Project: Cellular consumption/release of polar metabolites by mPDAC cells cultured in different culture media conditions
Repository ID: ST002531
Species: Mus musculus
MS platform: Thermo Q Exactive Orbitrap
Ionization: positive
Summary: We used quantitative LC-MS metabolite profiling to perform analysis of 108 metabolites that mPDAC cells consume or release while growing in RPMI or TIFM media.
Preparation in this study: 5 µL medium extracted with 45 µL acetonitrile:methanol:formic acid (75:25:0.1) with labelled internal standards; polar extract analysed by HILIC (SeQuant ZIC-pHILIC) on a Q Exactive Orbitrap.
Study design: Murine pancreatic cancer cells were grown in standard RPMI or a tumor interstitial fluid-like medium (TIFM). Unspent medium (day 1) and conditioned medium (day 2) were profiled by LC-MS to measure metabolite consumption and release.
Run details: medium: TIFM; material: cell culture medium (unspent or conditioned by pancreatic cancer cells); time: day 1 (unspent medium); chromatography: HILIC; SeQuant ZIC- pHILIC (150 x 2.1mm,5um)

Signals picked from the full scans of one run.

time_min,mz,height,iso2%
10.62,74.221,9.9e4,-
10.64,157.098,1.1e6,-
10.64,162.613,3.3e5,-
10.64,185.093,2.7e5,-
10.64,290.137,2.5e5,-
10.64,308.092,2.0e5,-
10.64,199.181,1.8e5,-
10.64,157.074,1.4e5,-
10.66,281.138,1.0e6,-
10.66,91.050,5.2e5,-
10.66,88.040,4.9e5,-
10.66,178.009,4.6e5,-
10.66,120.048,4.1e5,-
10.66,204.124,3.7e5,-
10.66,175.072,3.0e5,-
10.66,116.035,2.8e5,-
10.66,130.108,2.8e5,-
10.66,339.346,2.8e5,-
10.68,215.095,1.2e5,-
10.72,325.171,2.4e5,-
10.74,300.188,6.6e5,-
10.74,97.533,1.6e5,-
10.76,234.026,9.0e5,-
10.76,423.080,3.4e5,-
10.76,662.502,2.7e5,-
10.76,86.032,1.6e5,-
10.76,80.151,1.4e5,-
10.78,104.090,9.2e5,-
10.78,104.136,7.8e5,-
10.78,424.009,6.1e5,-
10.78,104.131,5.5e5,-
10.78,104.152,3.6e5,-
10.78,165.625,1.8e5,-
10.78,360.177,1.7e5,-
10.78,74.229,1.5e5,-
10.78,70.925,9.8e4,-
10.80,255.147,9.6e5,-
10.80,109.124,6.8e5,-
10.80,638.019,4.0e5,-
10.80,192.033,3.5e5,-
10.80,95.061,3.0e5,-
10.80,188.448,2.7e5,-
10.80,79.029,2.5e5,-
10.80,753.794,2.3e5,-
10.80,191.111,2.3e5,-
10.80,469.807,2.3e5,-
10.80,237.997,2.2e5,-
10.80,250.889,2.0e5,-
10.80,85.261,1.5e5,-
10.80,74.203,1.4e5,-
10.80,166.974,1.3e5,-
10.80,73.611,1.2e5,-
10.80,329.138,1.1e5,-
10.82,234.078,1.0e6,-
10.82,325.044,6.5e5,-
10.82,321.151,5.5e5,-
10.82,285.169,5.4e5,-
10.82,159.502,5.0e5,-
10.82,625.116,4.2e5,-
10.82,865.331,3.3e5,-
10.82,290.021,2.4e5,-
10.82,437.019,1.9e5,-
10.82,74.852,1.7e5,-
10.82,74.217,1.7e5,-
10.82,94.786,1.7e5,-
10.82,201.666,1.6e5,-
10.82,267.118,1.5e5,-
10.82,79.115,1.3e5,-
10.84,286.153,7.4e5,-
10.84,335.016,3.5e5,-
10.84,178.092,3.1e5,-
10.84,608.090,3.1e5,-
10.84,283.154,2.6e5,-
10.84,224.267,1.9e5,-
10.84,312.402,1.5e5,-
10.84,72.699,1.4e5,-
10.84,193.572,1.2e5,-
10.86,104.100,1.0e6,-
10.86,342.070,3.1e5,-
10.86,298.053,2.6e5,-
10.86,209.178,2.4e5,-
10.86,294.446,2.3e5,-
10.86,256.781,2.3e5,-
10.86,305.147,2.2e5,-
10.86,341.048,2.1e5,-
10.86,221.041,1.9e5,-
10.86,245.197,1.7e5,-
10.86,74.225,1.5e5,-
10.86,150.226,1.3e5,-
10.88,104.135,8.6e5,-
10.88,112.157,4.4e5,-
10.88,148.114,3.4e5,-
10.88,668.152,2.7e5,-
10.88,159.444,2.2e5,-
10.88,168.777,2.1e5,-
10.88,85.209,1.7e5,-
10.90,159.504,4.7e5,-
10.90,347.026,2.2e5,-
10.90,586.860,2.0e5,-
10.90,85.195,1.5e5,-
